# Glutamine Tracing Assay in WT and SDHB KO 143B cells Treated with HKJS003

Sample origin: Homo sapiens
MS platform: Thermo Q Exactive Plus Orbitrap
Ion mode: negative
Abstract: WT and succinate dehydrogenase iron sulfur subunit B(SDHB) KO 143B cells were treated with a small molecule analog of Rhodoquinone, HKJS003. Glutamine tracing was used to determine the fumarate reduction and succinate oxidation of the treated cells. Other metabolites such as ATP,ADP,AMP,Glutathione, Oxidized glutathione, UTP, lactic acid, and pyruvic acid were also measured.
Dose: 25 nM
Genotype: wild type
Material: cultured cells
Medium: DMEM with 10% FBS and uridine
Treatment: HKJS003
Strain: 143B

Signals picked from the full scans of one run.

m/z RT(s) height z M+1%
382.101 517 5.1e4 - -
278.103 518 2.4e5 - -
632.269 518 2.1e5 1 56
624.268 518 1.4e5 1 32
604.238 518 1.0e5 1 41
623.195 518 8.1e4 - -
651.302 518 8.0e4 - -
331.069 518 4.9e4 - -
288.066 519 2.0e5 - -
169.024 519 1.2e5 - -
619.254 519 1.1e5 1 54
293.083 519 1.0e5 - -
329.055 519 8.9e4 - -
275.099 519 7.2e4 - -
227.129 519 5.2e4 - -
294.080 519 6.0e4 - -
129.018 520 1.5e5 - -
117.068 520 1.3e5 - -
527.147 520 1.3e5 1 21
88.003 520 1.2e5 - -
160.007 520 1.1e5 - -
245.971 520 8.2e4 - -
76.519 520 7.6e4 - -
306.117 520 6.9e4 - -
311.123 520 6.3e4 - -
548.132 520 5.5e4 - -
289.063 520 5.0e4 - -
521.133 520 3.1e5 1 34
273.086 520 1.0e5 - -
105.031 522 2.6e5 - -
110.984 522 2.2e5 - -
526.150 522 1.9e5 - -
96.976 522 1.7e5 - -
170.996 522 1.6e5 - -
168.027 522 1.4e5 - -
194.905 522 1.1e5 - -
188.981 522 1.0e5 - -
355.033 522 8.4e4 - -
326.100 522 8.3e4 - -
335.075 522 7.8e4 - -
174.114 522 6.8e4 - -
231.100 522 6.4e4 - -
242.068 522 5.9e4 - -
304.116 522 5.4e4 - -
307.115 522 7.4e4 - -
321.095 523 2.6e5 - -
322.092 523 1.1e5 - -
219.088 523 8.7e4 - -
360.050 523 7.9e4 - -
359.041 523 6.5e4 - -
543.115 523 6.4e4 - -
316.078 523 6.3e4 - -
310.129 523 6.0e4 - -
523.135 523 5.4e4 - -
223.028 523 5.3e4 - -
320.085 523 5.1e4 - -
389.098 523 6.3e4 - -
115.015 524 2.0e5 - -
75.020 524 1.9e5 - -
118.032 524 1.8e5 - -
327.109 524 1.6e5 - -
251.985 524 1.6e5 - -
187.983 524 1.5e5 - -
250.988 524 1.3e5 - -
324.105 524 1.1e5 - -
213.017 524 1.1e5 - -
323.109 524 9.5e4 - -
267.072 524 8.6e4 - -
388.101 524 8.2e4 - -
468.130 524 7.2e4 - -
356.030 524 5.5e4 - -
315.082 524 5.3e4 - -
301.107 524 5.1e4 - -
247.095 524 5.1e4 - -
343.126 524 5.0e4 - -
309.132 525 5.5e4 - -
117.020 526 3.2e5 - -
135.055 526 3.1e5 - -
135.030 526 3.1e5 - -
228.089 526 2.7e5 - -
325.115 526 2.6e5 - -
138.030 526 2.5e5 - -
166.061 526 2.5e5 - -
225.089 526 2.4e5 - -
212.094 526 2.4e5 - -
139.050 526 2.3e5 - -
155.035 526 1.9e5 - -
110.043 526 1.7e5 - -
320.098 526 1.7e5 - -
397.115 526 1.6e5 - -
97.110 526 1.4e5 - -
142.040 526 1.4e5 - -
103.034 526 1.3e5 - -
116.034 526 1.1e5 - -
227.068 526 9.7e4 - -
203.057 526 9.6e4 - -
218.068 526 9.6e4 - -
160.070 526 9.4e4 - -
227.094 526 9.1e4 - -
325.102 526 7.6e4 - -
226.110 526 7.6e4 - -
253.144 526 7.4e4 - -
258.100 526 7.3e4 - -
322.106 526 7.3e4 - -
361.047 526 7.3e4 - -
284.062 526 6.7e4 - -
256.121 526 6.3e4 - -
283.131 526 6.0e4 - -
238.073 526 5.3e4 - -
120.019 527 2.9e5 - -
156.029 527 2.8e5 - -
158.046 527 2.6e5 - -
140.046 527 2.4e5 - -
135.019 527 2.3e5 - -
174.032 527 2.0e5 - -
329.112 527 2.0e5 - -
151.122 527 1.5e5 - -
182.963 527 1.4e5 - -
162.030 527 1.3e5 - -
218.104 527 1.1e5 - -
97.028 527 9.9e4 - -
220.084 527 9.4e4 - -
159.102 527 9.1e4 - -
246.100 527 8.4e4 - -
296.127 527 7.6e4 - -
249.089 527 6.2e4 - -
244.120 527 5.4e4 - -
335.126 529 3.1e5 1 6
151.038 529 1.1e5 - -
239.140 529 1.0e5 - -
243.028 529 5.0e4 - -
323.101 529 5.0e4 - -
154.027 530 1.6e5 - -
423.030 530 5.3e4 - -
330.109 530 7.7e4 - -
242.080 531 7.5e4 - -
119.016 533 3.0e5 - -
174.088 533 2.4e5 - -
89.043 533 2.0e5 - -
117.020 533 2.0e5 - -
343.092 533 1.7e5 1 11
226.073 533 1.4e5 - -
252.101 533 1.3e5 - -
218.035 533 1.1e5 - -
226.048 533 8.0e4 - -
83.013 533 7.0e4 - -
122.071 533 6.5e4 - -
231.089 533 6.2e4 - -
365.125 533 5.8e4 - -
243.075 533 5.5e4 - -
270.111 533 5.4e4 - -
144.066 533 5.3e4 - -
90.046 534 2.7e5 - -
91.043 534 2.1e5 - -
90.040 534 1.8e5 - -
142.050 534 1.5e5 - -
118.013 534 1.1e5 - -
117.009 534 9.1e4 - -
127.075 534 9.1e4 - -
306.052 534 7.6e4 - -
138.047 534 7.2e4 - -
411.131 534 6.0e4 1 16
76.003 536 2.3e5 - -
301.046 536 1.3e5 - -
217.083 536 1.0e5 - -
97.003 536 9.0e4 - -
98.973 536 8.5e4 - -
99.044 536 7.3e4 - -
118.950 536 6.9e4 - -
112.003 536 6.7e4 - -
116.079 536 6.3e4 - -
226.085 536 6.1e4 - -
548.192 536 2.1e5 1 21
427.126 536 1.5e5 1 9
88.003 537 1.0e5 - -
111.008 537 7.2e4 - -
155.070 539 7.3e4 - -
164.115 539 6.7e4 - -
95.060 539 5.3e4 - -
449.108 539 6.2e4 - -
272.054 540 9.9e4 - -
87.019 540 7.1e4 - -
269.090 540 6.8e4 - -
137.071 540 5.5e4 - -
259.023 541 2.2e5 1 21
191.019 541 1.9e5 - -
190.017 541 1.8e5 - -
130.022 541 9.5e4 - -
233.078 541 8.4e4 - -
103.998 541 8.4e4 - -
220.084 541 5.6e4 - -
156.066 541 5.5e4 - -
96.044 541 5.4e4 - -
229.012 542 8.1e4 - -
256.020 542 6.8e4 - -
131.083 543 2.9e5 - -
175.024 543 2.8e5 - -
169.097 543 8.1e4 - -
99.925 543 7.1e4 - -
427.020 543 6.9e4 1 18
172.957 543 6.4e4 - -
270.932 543 5.3e4 - -
789.142 544 1.1e5 1 70
98.966 544 9.5e4 - -
393.095 544 6.7e4 - -
116.079 544 6.0e4 - -
323.029 546 2.0e5 - -
232.010 546 1.0e5 - -
99.008 546 7.8e4 - -
83.013 546 6.4e4 - -
264.946 546 6.1e4 - -
229.073 546 6.0e4 - -
210.078 547 3.2e5 - -
228.089 547 3.2e5 - -
174.067 547 3.1e5 - -
225.089 547 2.9e5 - -
169.051 547 2.8e5 - -
188.057 547 2.8e5 - -
161.082 547 2.7e5 - -
196.062 547 2.7e5 - -
146.054 547 2.7e5 - -
89.013 547 2.6e5 - -
212.094 547 2.5e5 - -
120.019 547 2.5e5 - -
178.061 547 2.4e5 - -
158.035 547 2.4e5 - -
156.056 547 2.4e5 - -
165.077 547 2.3e5 - -
96.055 547 2.3e5 - -
205.073 547 2.2e5 - -
191.057 547 2.2e5 - -
243.100 547 2.2e5 - -
230.105 547 2.1e5 - -
159.030 547 2.1e5 - -
174.078 547 2.1e5 - -
158.071 547 2.1e5 - -
237.089 547 2.0e5 - -
123.019 547 2.0e5 - -
200.057 547 2.0e5 - -
155.035 547 2.0e5 - -
193.073 547 1.9e5 - -
164.082 547 1.9e5 - -
170.046 547 1.9e5 - -
255.100 547 1.9e5 - -
172.051 547 1.8e5 - -
226.073 547 1.8e5 - -
176.082 547 1.8e5 - -
162.078 547 1.8e5 - -
199.062 547 1.8e5 - -
241.084 547 1.8e5 - -
217.073 547 1.7e5 - -
185.046 547 1.7e5 - -
176.057 547 1.6e5 - -
132.019 547 1.5e5 - -
203.057 547 1.5e5 - -
115.029 547 1.5e5 - -
182.047 547 1.5e5 - -
143.036 547 1.5e5 - -
240.089 547 1.5e5 - -
76.038 547 1.5e5 - -
232.084 547 1.4e5 - -
212.057 547 1.4e5 - -
239.105 547 1.4e5 - -
227.105 547 1.4e5 - -
224.094 547 1.4e5 - -
252.100 547 1.4e5 - -
253.084 547 1.4e5 - -
177.041 547 1.4e5 - -
180.077 547 1.3e5 - -
215.093 547 1.3e5 - -
158.054 547 1.3e5 - -
269.116 547 1.3e5 - -
207.088 547 1.3e5 - -
192.017 547 1.3e5 - -
188.093 547 1.2e5 - -
218.068 547 1.2e5 - -
190.062 547 1.2e5 - -
244.084 547 1.2e5 - -
227.069 547 1.2e5 - -
154.050 547 1.2e5 - -
246.100 547 1.1e5 - -
162.030 547 1.1e5 - -
219.088 547 1.1e5 - -
144.019 547 1.1e5 - -
264.101 547 1.1e5 - -
189.041 547 1.1e5 - -
218.104 547 1.0e5 - -
234.100 547 1.0e5 - -
126.030 547 1.0e5 - -
282.111 547 1.0e5 - -
226.109 547 9.9e4 - -
104.024 547 9.8e4 - -
123.030 547 9.5e4 - -
117.045 547 9.3e4 - -
108.032 547 9.2e4 - -
141.030 547 8.9e4 - -
254.105 547 8.7e4 - -
153.030 547 8.6e4 - -
271.095 547 8.4e4 - -
278.116 547 8.3e4 - -
220.084 547 8.2e4 - -
273.111 547 8.2e4 - -
265.084 547 8.0e4 - -
231.100 547 8.0e4 - -
222.078 547 8.0e4 - -
257.116 547 7.7e4 - -
249.089 547 7.7e4 - -
258.100 547 7.6e4 - -
253.121 547 7.5e4 - -
238.085 547 7.3e4 - -
199.098 547 7.3e4 - -
280.096 547 7.3e4 - -
153.066 547 7.2e4 - -
266.116 547 7.0e4 - -
238.073 547 7.0e4 - -
221.067 547 6.9e4 - -
137.071 547 6.7e4 - -
240.100 547 6.6e4 - -
167.057 547 6.6e4 - -
294.111 547 6.5e4 - -
192.077 547 6.5e4 - -
202.945 547 6.4e4 - -
281.116 547 6.2e4 - -
252.089 547 6.2e4 - -
270.100 547 6.1e4 - -
126.019 547 6.0e4 - -
226.084 547 5.9e4 - -
235.074 547 5.8e4 - -
239.069 547 5.8e4 - -
250.085 547 5.7e4 - -
260.116 547 5.5e4 - -
306.111 547 5.4e4 - -
270.111 547 5.4e4 - -
263.105 547 5.3e4 - -
257.079 547 5.2e4 - -
280.132 547 5.2e4 - -
279.100 547 5.0e4 - -
607.114 547 1.1e5 - -
322.045 547 8.9e4 - -
685.052 547 6.9e4 - -
563.069 547 5.9e4 - -
268.096 547 5.2e4 - -
314.042 549 1.0e5 - -
213.149 549 9.1e4 - -
111.044 549 6.7e4 - -
251.972 549 6.0e4 - -
287.129 549 5.2e4 - -
494.047 549 8.7e4 1 32
182.996 550 1.6e5 - -
706.001 550 1.5e5 1 57
304.036 550 1.2e5 2 42
129.031 550 1.2e5 - -
402.995 550 1.3e5 1 10
607.023 550 1.2e5 - -
613.140 550 1.2e5 - -
632.071 550 7.2e4 1 35
481.167 552 3.1e5 1 23
467.151 552 1.1e5 - -
755.075 552 7.1e4 - -
496.186 552 6.1e4 - -
614.137 552 3.0e5 1 37
509.198 552 1.6e5 1 30
273.038 552 8.3e4 - -
136.990 553 1.3e5 - -
684.052 553 1.2e5 - -
117.068 553 8.5e4 - -
153.091 553 8.1e4 - -
140.034 553 5.6e4 - -
377.034 553 5.0e4 - -
508.987 553 5.0e4 - -
495.183 553 2.6e5 - -
357.000 553 6.4e4 - -
398.956 554 3.0e5 1 10
258.038 554 2.7e5 - -
266.922 554 2.0e5 - -
178.884 554 1.2e5 - -
380.945 554 9.3e4 - -
270.914 554 9.0e4 - -
196.894 554 8.0e4 - -
179.891 554 7.4e4 - -
164.115 554 5.8e4 - -
269.916 555 3.3e5 1 18
346.893 555 2.3e5 1 19
286.927 555 1.2e5 - -
203.068 556 1.7e5 - -
180.899 556 9.8e4 - -
197.082 556 8.7e4 - -
218.104 556 7.6e4 - -
130.050 556 6.6e4 - -
174.946 556 6.1e4 - -
259.095 556 5.4e4 - -
231.088 556 5.1e4 - -
228.957 556 4.9e4 - -
328.937 557 2.5e5 1 9
246.968 557 2.2e5 - -
320.029 557 1.8e5 - -
399.010 557 1.6e5 - -
79.029 557 7.9e4 - -
324.946 557 6.9e4 - -
127.039 557 6.7e4 - -
